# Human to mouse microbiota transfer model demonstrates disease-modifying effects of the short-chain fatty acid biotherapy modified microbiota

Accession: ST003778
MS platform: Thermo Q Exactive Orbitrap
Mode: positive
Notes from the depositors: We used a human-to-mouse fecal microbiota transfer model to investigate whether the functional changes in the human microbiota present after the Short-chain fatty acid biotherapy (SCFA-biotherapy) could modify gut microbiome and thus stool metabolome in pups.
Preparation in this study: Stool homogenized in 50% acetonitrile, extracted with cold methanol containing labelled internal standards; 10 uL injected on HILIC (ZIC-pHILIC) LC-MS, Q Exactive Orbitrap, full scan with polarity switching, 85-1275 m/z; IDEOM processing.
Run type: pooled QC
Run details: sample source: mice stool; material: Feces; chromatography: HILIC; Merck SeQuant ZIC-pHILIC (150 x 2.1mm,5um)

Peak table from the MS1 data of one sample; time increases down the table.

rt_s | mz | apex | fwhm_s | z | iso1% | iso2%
681 | 190.072 | 1.5e6 | 29 | - | - | -
681 | 345.131 | 1.4e6 | 28 | - | - | -
681 | 291.107 | 1.3e6 | 35 | - | - | -
681 | 203.092 | 1.1e6 | 22 | - | - | -
682 | 309.108 | 1.7e6 | 22 | - | - | -
682 | 296.075 | 1.6e6 | 17 | - | - | -
682 | 221.114 | 1.1e6 | 42 | - | - | -
682 | 138.049 | 1.1e6 | 15 | - | - | -
682 | 261.117 | 1.0e6 | 13 | - | - | -
683 | 261.181 | 4.5e6 | 16 | - | - | -
683 | 483.247 | 1.4e6 | 15 | - | - | -
683 | 356.709 | 1.4e6 | 20 | - | - | -
683 | 266.103 | 1.2e6 | 33 | - | - | -
683 | 331.099 | 1.1e6 | 48 | - | - | -
684 | 271.129 | 3.0e6 | 44 | - | - | -
684 | 314.172 | 2.7e6 | 15 | - | - | -
685 | 307.166 | 4.3e6 | 16 | - | - | -
685 | 277.118 | 4.0e6 | 13 | - | - | -
685 | 198.088 | 2.1e6 | 19 | - | - | -
685 | 344.092 | 1.6e6 | 16 | - | - | -
685 | 401.194 | 1.2e6 | 12 | - | - | -
685 | 273.157 | 1.1e6 | 16 | - | - | -
685 | 255.108 | 1.1e6 | 44 | - | - | -
686 | 357.165 | 3.7e6 | 30 | - | - | -
686 | 182.103 | 1.8e6 | 15 | - | - | -
686 | 111.055 | 1.6e6 | 14 | - | - | -
687 | 380.156 | 2.3e6 | 36 | - | - | -
687 | 249.124 | 1.3e6 | 14 | - | - | -
687 | 397.163 | 1.1e6 | 23 | - | - | -
688 | 331.235 | 2.8e6 | 38 | 1 | 21 | -
688 | 175.116 | 2.3e6 | 16 | - | - | -
688 | 186.088 | 2.1e6 | 16 | - | - | -
689 | 276.144 | 3.1e6 | 26 | - | - | -
689 | 391.189 | 2.8e6 | 16 | 1 | 30 | -
689 | 274.128 | 1.8e6 | 69 | - | - | -
689 | 241.108 | 1.8e6 | 19 | - | - | -
689 | 355.163 | 1.6e6 | 23 | - | - | -
689 | 410.131 | 1.4e6 | 16 | - | - | -
689 | 285.157 | 1.4e6 | 38 | - | - | -
689 | 375.224 | 1.2e6 | 37 | - | - | -
689 | 142.087 | 1.1e6 | 30 | - | - | -
690 | 434.166 | 3.0e6 | 26 | - | - | -
690 | 206.067 | 2.5e6 | 16 | - | - | -
690 | 303.138 | 2.4e6 | 26 | - | - | -
690 | 251.140 | 2.0e6 | 17 | - | - | -
690 | 371.159 | 1.4e6 | 22 | - | - | -
690 | 396.129 | 1.1e6 | 36 | - | - | -
691 | 224.092 | 3.9e6 | 27 | - | - | -
691 | 361.245 | 1.2e6 | 44 | - | - | -
691 | 223.095 | 1.1e6 | 42 | - | - | -
691 | 138.055 | 4.2e6 | 25 | - | - | -
691 | 217.069 | 2.1e6 | 31 | - | - | -
691 | 431.177 | 1.4e6 | 27 | - | - | -
691 | 347.182 | 1.2e6 | 18 | - | - | -
692 | 219.087 | 2.3e6 | 23 | - | - | -
692 | 221.093 | 1.2e6 | 25 | - | - | -
692 | 305.135 | 1.1e6 | 31 | - | - | -
693 | 175.072 | 5.2e6 | 36 | - | - | -
693 | 286.142 | 2.5e6 | 26 | - | - | -
693 | 454.194 | 1.6e6 | 56 | - | - | -
693 | 382.163 | 1.3e6 | 53 | - | - | -
694 | 329.085 | 1.3e6 | 79 | - | - | -
694 | 323.124 | 1.2e6 | 59 | - | - | -
694 | 173.056 | 1.1e6 | 18 | - | - | -
694 | 237.087 | 1.0e6 | 45 | - | - | -
695 | 315.118 | 2.9e6 | 22 | - | - | -
695 | 189.096 | 2.8e6 | 18 | - | - | -
695 | 158.045 | 1.8e6 | 17 | - | - | -
695 | 231.134 | 1.6e6 | 21 | - | - | -
695 | 205.138 | 1.5e6 | 20 | - | - | -
696 | 293.114 | 3.9e6 | 24 | - | - | -
696 | 225.087 | 2.1e6 | 31 | - | - | -
696 | 207.087 | 1.9e6 | 19 | - | - | -
696 | 177.076 | 1.5e6 | 24 | - | - | -
697 | 295.166 | 4.9e6 | 18 | - | - | -
697 | 241.082 | 1.7e6 | 26 | - | - | -
697 | 215.140 | 1.1e6 | 38 | - | - | -
698 | 197.093 | 2.9e6 | 25 | 1 | 23 | -
698 | 255.097 | 2.0e6 | 35 | - | - | -
698 | 153.055 | 1.3e6 | 22 | - | - | -
698 | 333.166 | 1.1e6 | 32 | - | - | -
699 | 140.082 | 2.3e6 | 15 | - | - | -
699 | 194.118 | 1.6e6 | 52 | - | - | -
699 | 349.161 | 1.6e6 | 46 | - | - | -
699 | 317.135 | 1.5e6 | 49 | - | - | -
699 | 329.134 | 1.2e6 | 27 | - | - | -
700 | 186.077 | 5.6e6 | 25 | 1 | 10 | -
700 | 414.203 | 3.3e6 | 17 | - | - | -
700 | 320.163 | 2.8e6 | 17 | - | - | -
700 | 127.039 | 1.8e6 | 56 | - | - | -
700 | 173.129 | 1.7e6 | 14 | - | - | -
700 | 254.114 | 1.5e6 | 27 | - | - | -
700 | 413.193 | 1.4e6 | 19 | - | - | -
700 | 424.181 | 1.1e6 | 73 | - | - | -
701 | 244.080 | 5.1e6 | 18 | - | - | -
701 | 185.064 | 4.6e6 | 37 | - | - | -
701 | 251.103 | 4.5e6 | 18 | - | - | -
701 | 316.138 | 2.1e6 | 43 | - | - | -
701 | 240.123 | 2.0e6 | 19 | - | - | -
701 | 233.113 | 1.6e6 | 14 | - | - | -
